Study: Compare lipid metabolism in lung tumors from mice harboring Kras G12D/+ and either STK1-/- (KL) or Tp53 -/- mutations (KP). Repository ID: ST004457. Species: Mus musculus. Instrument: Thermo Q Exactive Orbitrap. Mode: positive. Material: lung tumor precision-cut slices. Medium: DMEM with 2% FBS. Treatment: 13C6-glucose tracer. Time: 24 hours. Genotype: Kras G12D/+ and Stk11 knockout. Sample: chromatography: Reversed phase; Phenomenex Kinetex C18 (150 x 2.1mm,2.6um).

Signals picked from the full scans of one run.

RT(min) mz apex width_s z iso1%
12.64 1504.112 3.7e6 4 1 82
12.64 575.541 2.4e6 4 1 35
12.64 1492.205 1.5e6 5 1 104
12.64 883.758 1.5e6 13 - -
12.64 1466.185 1.4e6 7 1 76
12.64 1449.145 1.2e6 6 - -
12.65 573.488 4.9e6 7 1 32
12.65 540.503 2.8e6 5 1 43
12.65 1498.157 2.4e6 5 1 77
12.65 598.541 1.1e6 20 - -
12.65 1522.115 1.1e6 7 1 94
12.65 929.836 1.0e6 24 - -
12.65 1564.166 1.4e6 13 1 105
12.65 570.509 1.0e6 9 - -
12.65 563.540 8.1e5 6 - -
12.66 848.616 5.0e6 6 1 54
12.66 1478.096 1.8e6 3 1 82
12.66 692.524 1.6e6 5 1 47
12.66 689.514 1.2e6 5 1 66
12.67 732.590 5.1e6 6 1 44
12.67 779.568 4.9e6 3 1 33
12.67 1342.928 4.0e6 4 1 84
12.67 798.541 3.5e6 6 - -
12.67 576.498 2.6e6 6 1 40
12.67 846.637 1.8e6 7 1 64
12.67 607.391 1.4e6 4 - -
12.67 791.562 9.9e5 17 - -
12.67 912.648 9.9e5 7 - -
12.67 1586.228 8.8e5 7 1 139
12.67 952.805 8.8e5 7 - -
12.67 1540.208 8.6e5 11 - -
12.67 858.754 8.2e5 13 - -
12.68 1529.114 2.8e6 8 - -
12.68 865.642 2.1e6 8 1 47
12.68 1552.112 2.0e6 4 1 101
12.68 1522.168 1.6e6 8 - -
12.68 685.436 1.4e6 5 1 61
12.68 535.472 1.3e6 11 - -
12.68 1542.218 1.2e6 5 1 94
12.68 1625.227 9.9e5 5 - -
12.68 1524.172 8.4e5 3 - -
12.69 1588.169 1.7e6 6 1 97
12.69 928.833 1.4e6 22 - -
12.69 1608.230 1.3e6 6 1 88
12.69 1546.119 1.1e6 9 1 116
12.70 757.585 7.2e6 5 1 37
12.70 1558.213 2.2e6 9 1 106
12.70 799.544 1.9e6 5 - -
12.70 687.496 8.1e5 5 1 71
12.71 632.525 7.6e6 6 1 45
12.71 835.669 6.2e6 6 1 45
12.71 548.540 4.4e6 5 1 33
12.71 862.713 3.4e6 9 1 56
12.71 882.755 2.7e6 15 - -
12.71 1538.152 2.5e6 5 1 86
12.71 801.638 2.2e6 5 - -
12.71 668.524 1.9e6 5 1 59
12.71 1575.211 1.8e6 6 - -
12.71 524.540 1.8e6 4 - -
12.71 772.635 1.6e6 4 - -
12.71 1134.788 1.2e6 4 1 65
12.71 1511.208 1.1e6 7 1 82
12.71 1561.224 1.0e6 7 - -
12.71 856.788 9.3e5 13 - -
12.72 665.514 4.0e6 5 1 53
12.72 885.764 3.3e6 17 - -
12.72 566.551 3.2e6 4 1 43
12.72 615.498 1.9e6 5 1 49
12.72 1508.199 1.8e6 6 1 126
12.72 647.504 1.6e6 7 - -
12.72 1583.218 1.3e6 12 - -
12.72 656.583 1.2e6 8 - -
12.72 597.488 1.1e6 10 - -
12.72 650.513 9.1e5 4 - -
12.72 1551.201 9.0e5 3 - -
12.72 929.800 8.6e5 21 - -
12.72 832.651 1.4e6 15 - -
12.72 1548.179 1.1e6 9 - -
12.73 784.584 6.0e6 9 - -
12.73 720.555 3.2e6 7 1 38
12.73 774.642 3.2e6 6 - -
12.73 1528.111 2.3e6 9 - -
12.73 735.608 2.2e6 6 - -
12.73 1574.212 2.1e6 5 - -
12.73 778.654 2.0e6 7 - -
12.73 781.664 1.7e6 7 - -
12.73 780.661 1.5e6 6 - -
12.73 723.564 1.0e6 6 - -
12.73 1555.128 9.4e5 6 - -
12.74 775.645 3.3e6 6 - -
12.74 771.630 2.5e6 5 - -
12.74 770.627 2.2e6 7 - -
12.74 886.767 1.9e6 16 - -
12.74 1582.213 8.9e5 18 - -
12.75 1524.195 5.0e6 5 1 91
12.75 776.647 3.7e6 6 - -
12.75 1487.125 8.7e5 5 - -
12.76 774.541 6.2e6 6 1 39
12.76 755.569 5.8e6 4 1 22
12.76 1504.111 5.8e6 4 1 77
12.76 1514.152 4.8e6 5 1 102
12.76 802.575 4.0e6 6 1 57
12.76 777.651 3.5e6 5 - -
12.76 779.657 2.7e6 7 - -
12.76 1530.123 2.7e6 8 1 82
12.76 1497.164 1.4e6 7 - -
12.76 936.750 1.2e6 11 - -
12.76 816.588 1.1e6 7 - -
12.76 687.628 9.9e5 5 - -
12.76 912.803 9.3e5 26 - -
12.76 908.770 8.7e5 16 - -
12.77 785.587 2.8e6 7 - -
12.77 782.650 2.2e6 8 1 54
12.77 800.557 1.6e6 9 1 56
12.77 789.691 1.1e6 5 - -
12.78 888.647 1.8e6 13 - -
12.78 793.704 1.4e6 7 - -
12.78 809.742 1.4e6 13 - -
12.78 791.698 1.1e6 7 - -
12.78 575.503 9.4e5 18 - -
12.78 876.669 9.0e5 6 - -
12.78 1600.223 8.4e5 8 - -
12.79 802.640 6.9e6 14 1 57
12.79 536.516 2.9e6 5 1 39
12.79 534.509 2.3e6 4 1 48
12.79 623.503 2.2e6 5 1 40
12.79 532.502 1.4e6 5 - -
12.79 548.556 1.4e6 4 - -
12.79 530.496 1.4e6 5 - -
12.79 694.650 1.2e6 14 - -
12.79 531.499 1.2e6 3 - -
12.79 569.546 1.1e6 4 - -
12.79 550.563 1.1e6 5 - -
12.79 1481.114 1.1e6 11 - -
12.79 571.553 1.1e6 6 - -
12.79 546.549 1.1e6 4 - -
12.79 853.682 9.7e5 6 - -
12.79 539.526 8.3e5 4 - -
12.79 561.519 5.5e6 5 1 45
12.79 541.483 1.8e6 4 1 29
12.79 540.529 1.4e6 5 - -
12.79 591.498 1.3e6 14 - -
12.79 626.513 1.2e6 4 - -
12.79 533.505 1.2e6 5 - -
12.80 599.610 6.2e6 4 1 43
12.80 641.514 4.0e6 5 1 48
12.80 644.524 3.2e6 5 1 40
12.80 789.666 2.1e6 2 - -
12.80 854.719 1.9e6 10 1 54
12.80 850.632 1.7e6 9 - -
12.80 563.465 1.3e6 4 - -
12.80 855.689 1.0e6 4 - -
12.81 780.586 6.4e6 7 1 49
12.81 581.599 4.6e6 5 1 52
12.81 1023.812 2.4e6 17 1 69
12.81 538.522 2.2e6 4 - -
12.81 851.709 1.8e6 7 1 49
12.81 808.739 1.8e6 23 - -
12.81 847.640 9.4e5 7 - -
12.81 882.791 8.9e5 15 - -
12.81 544.542 8.4e5 3 - -
12.82 1540.168 2.3e6 5 1 84
12.82 811.748 1.8e6 20 - -
12.82 807.635 1.6e6 5 1 48
12.82 931.843 9.9e5 39 - -
12.82 561.488 9.4e5 5 - -
12.82 596.525 9.3e5 7 - -
12.82 542.536 8.2e5 3 - -
12.83 620.524 2.1e6 6 1 44
12.83 825.647 1.5e6 6 - -
12.83 1498.121 1.1e6 4 1 75
12.83 851.635 8.4e5 8 - -
12.84 1584.233 2.0e6 4 1 88
12.84 846.638 1.8e6 5 - -
12.84 515.413 1.5e6 4 - -
12.84 1601.227 1.1e6 6 - -
12.84 639.496 1.0e6 3 - -
12.85 617.514 4.5e6 5 1 52
12.85 781.594 2.6e6 2 - -
12.85 1550.211 2.2e6 5 1 95
12.85 1020.801 1.4e6 20 1 93
12.85 641.606 1.3e6 20 - -
12.85 532.439 9.7e5 4 - -
12.85 1544.187 9.2e5 4 - -
12.86 711.566 2.6e6 8 - -
12.86 1534.176 2.3e6 5 1 135
12.86 1566.183 1.5e6 5 1 94
12.86 800.655 1.3e6 5 - -
12.86 804.670 1.3e6 4 - -
12.86 801.659 1.3e6 5 - -
12.86 1492.131 9.5e5 2 1 82
12.86 1561.235 9.0e5 6 - -
12.86 1576.226 7.6e6 5 1 103
12.86 708.556 4.1e6 9 - -
12.86 730.576 3.6e6 6 1 48
12.86 605.550 2.6e6 5 1 44
12.86 805.674 2.1e6 5 1 51
12.86 574.555 1.7e6 4 - -
12.86 802.663 1.4e6 5 - -
12.86 1548.192 1.1e6 6 - -
12.87 769.622 7.0e6 6 1 50
12.87 808.666 2.1e6 6 1 35
12.87 846.600 1.4e6 6 - -
12.87 592.566 1.4e6 5 - -
12.87 1523.178 1.2e6 15 - -
12.87 1565.231 1.1e6 8 - -
12.88 818.566 1.6e6 5 1 52
12.88 803.666 1.5e6 7 - -
12.88 1584.189 1.5e6 4 1 104
12.88 1573.262 1.5e6 8 1 85
12.88 1589.235 1.3e6 5 1 122
12.88 1560.231 1.2e6 9 - -
12.89 1599.278 8.4e6 5 1 112
12.89 799.595 7.6e6 6 1 32
12.89 1626.241 2.6e6 6 1 89
12.89 716.559 1.8e6 6 - -
12.89 1563.221 1.4e6 6 - -
12.89 825.715 1.3e6 7 - -
12.89 655.566 1.0e6 5 - -
12.90 640.603 2.9e6 18 - -
12.90 709.560 2.4e6 8 - -
12.90 1607.245 2.4e6 4 1 90
12.90 1557.232 2.2e6 6 1 107
12.90 1587.207 1.0e6 4 - -
12.90 758.606 9.4e5 11 1 49
12.91 1649.294 2.0e6 5 1 136
12.91 1591.245 8.5e5 4 1 83
12.92 823.709 1.0e6 7 1 56
12.92 1564.226 9.0e5 8 - -
12.92 829.729 8.4e5 5 - -
12.92 1622.331 6.7e6 5 1 129
12.92 946.718 2.0e6 6 1 53
12.92 860.613 2.0e6 8 - -
12.92 1610.251 1.2e6 6 - -
12.92 827.722 1.0e6 7 - -
12.92 1566.239 9.2e5 7 - -
12.93 761.653 6.0e6 7 1 50
12.93 1340.886 1.6e6 8 - -
12.93 712.569 1.3e6 9 - -
12.93 821.701 8.6e5 7 - -
12.93 595.562 8.5e5 5 - -
12.94 781.594 4.7e6 6 - -
12.94 566.544 8.6e5 4 - -
12.95 567.498 4.3e6 7 1 38
12.95 589.480 2.9e6 6 1 39
12.95 562.531 1.3e6 6 - -
12.95 849.624 1.0e6 9 - -
12.95 564.538 1.0e6 6 - -
12.95 597.568 8.8e5 5 - -
12.96 568.566 4.3e6 6 1 43
12.96 846.667 3.5e6 9 1 60
12.96 804.591 3.1e6 12 - -
12.96 938.662 1.6e6 5 1 78
12.96 707.582 1.1e6 10 - -
12.96 810.656 9.1e5 11 - -
12.96 592.490 9.1e5 6 - -
12.96 742.619 8.4e5 11 - -
12.97 972.735 6.5e6 6 1 61
12.97 776.617 3.1e6 7 - -
12.97 618.582 2.3e6 6 - -
12.97 774.638 1.4e6 4 - -
12.97 798.681 1.2e6 6 - -
12.97 570.508 1.1e6 8 - -
12.97 560.525 1.1e6 6 - -
12.97 906.754 8.1e5 4 - -
12.98 700.608 5.3e6 8 1 57
12.98 863.636 3.0e6 8 - -
12.98 1339.883 2.1e6 8 - -
12.98 783.601 1.2e6 5 - -
12.98 955.728 8.4e5 3 - -
12.99 573.488 1.1e6 6 - -
12.99 864.708 8.6e5 13 - -
12.99 809.584 8.3e5 5 - -
12.99 773.589 2.6e6 8 - -
12.99 600.571 2.1e6 6 1 56
12.99 826.632 2.0e6 7 1 58
12.99 813.610 1.7e6 8 - -
12.99 868.723 1.3e6 14 - -
12.99 775.641 8.4e5 7 - -
12.99 770.569 8.1e5 9 - -
13.00 663.496 6.0e6 5 - -
13.00 862.632 5.5e6 6 - -
13.00 626.513 4.0e6 5 1 41
13.00 927.797 3.6e6 16 1 27
13.00 671.584 1.7e6 4 1 40
13.00 760.621 1.6e6 7 1 54
13.00 974.744 1.5e6 6 - -
13.00 867.718 1.4e6 13 - -
13.00 790.576 1.3e6 9 - -
13.00 619.585 1.2e6 5 - -
13.00 842.707 9.4e5 7 - -
13.01 773.653 7.6e6 6 - -
13.01 623.503 7.1e6 5 1 42
13.01 666.506 3.4e6 5 1 40
13.01 621.485 1.8e6 6 1 45
13.01 872.653 1.5e6 5 1 33
13.01 965.802 1.4e6 8 - -
13.01 581.493 1.3e6 7 - -
13.01 775.660 1.0e6 5 - -
13.01 669.577 9.7e5 6 - -
13.01 962.792 8.4e5 15 - -
13.02 718.598 1.1e6 7 1 61
13.02 675.598 1.0e6 7 - -
13.03 944.709 3.1e6 14 1 72
13.03 941.698 2.6e6 12 - -
13.03 673.591 2.1e6 8 - -
13.03 978.751 1.7e6 12 1 68
13.03 664.560 1.2e6 5 - -
13.03 810.637 8.3e5 4 - -
13.04 784.666 6.9e6 5 1 49
13.04 772.585 5.8e6 9 - -
13.04 888.648 4.0e6 7 - -
13.04 774.656 3.4e6 6 - -
13.04 914.664 3.3e6 6 1 66
13.04 799.642 2.9e6 11 - -
13.04 664.499 2.5e6 6 1 33
13.04 846.601 1.7e6 6 1 67
13.04 917.675 1.2e6 6 - -
13.04 742.574 1.1e6 11 - -
13.05 837.619 1.5e6 14 - -
13.05 976.745 1.0e6 9 - -
13.05 791.579 9.1e5 11 - -
13.05 878.721 8.5e5 15 1 78
13.06 953.790 1.3e6 13 1 72
13.06 976.833 9.1e5 26 - -
13.06 813.620 1.7e6 8 - -
13.07 889.652 2.6e6 6 - -
13.07 738.624 2.4e6 5 1 51
13.07 643.530 2.2e6 5 - -
13.07 777.620 1.8e6 8 1 34
13.07 1053.930 8.9e5 14 - -
13.07 886.698 8.4e5 16 - -
13.08 758.222 6.9e6 5 1 73
13.08 848.653 5.4e6 8 1 56
13.08 775.607 2.7e6 8 - -
13.08 975.742 1.8e6 12 - -
13.08 942.703 1.5e6 12 - -
13.08 785.579 1.2e6 19 - -
13.08 622.530 9.8e5 6 - -
13.08 929.801 9.0e5 14 - -
13.09 674.595 1.0e6 17 - -
13.09 693.628 9.9e5 14 - -
13.09 926.818 8.9e5 5 - -
13.10 829.679 1.0e6 8 - -
13.10 628.529 9.1e5 4 - -
13.10 647.584 8.1e5 4 - -
13.11 642.506 4.4e6 5 1 46
13.11 704.559 1.9e6 7 1 51
13.11 912.839 1.9e6 25 - -
13.11 744.635 1.5e6 11 - -
13.11 694.598 1.4e6 7 - -
13.11 893.674 9.0e5 4 - -
13.12 798.638 6.0e6 12 - -
13.12 689.644 1.7e6 4 - -
13.12 655.470 1.6e6 5 - -
13.12 868.662 1.6e6 9 - -
13.12 756.592 1.4e6 7 1 54
13.12 813.547 1.3e6 23 - -
13.12 838.768 1.2e6 25 - -
13.12 902.759 1.2e6 12 - -
13.12 884.770 1.1e6 20 - -
13.12 840.574 1.0e6 13 - -
13.12 859.667 1.0e6 9 - -
13.12 643.570 9.3e5 3 - -
13.12 696.577 8.9e5 15 - -
13.13 537.488 3.8e6 5 1 34
13.13 572.525 2.4e6 5 - -
13.13 788.544 8.2e5 9 - -
13.13 592.530 1.7e6 5 1 39
13.13 796.739 9.0e5 9 - -
13.13 780.628 8.7e5 7 - -
13.14 667.530 4.8e6 5 1 44
13.14 666.580 4.1e6 4 1 41
13.14 689.511 3.3e6 5 1 51
13.14 882.792 3.1e6 18 - -
13.14 793.702 2.9e6 16 - -
13.14 649.519 2.4e6 6 - -
13.14 670.540 2.0e6 6 1 36
13.14 695.573 1.8e6 15 - -
13.14 913.842 1.5e6 13 - -
13.14 756.552 1.4e6 16 - -
13.14 652.528 1.2e6 3 - -
13.14 955.852 1.1e6 19 - -
13.14 702.563 1.0e6 4 - -
13.14 861.807 9.8e5 21 - -
13.14 540.498 9.5e5 4 - -
13.14 629.604 9.0e5 5 - -
13.14 780.553 8.6e5 16 - -
13.15 596.524 4.7e6 5 1 39
13.15 782.596 4.0e6 5 1 40
13.15 623.584 2.6e6 4 1 57
13.15 812.543 1.7e6 24 - -
13.15 590.553 1.6e6 4 - -
13.15 836.543 1.6e6 26 - -
13.15 588.547 1.4e6 5 - -
13.15 740.604 1.2e6 6 1 71
13.15 618.567 9.7e5 4 - -
13.15 791.563 9.6e5 29 - -
13.16 618.506 7.4e6 5 1 35
13.16 798.602 2.7e6 8 1 47
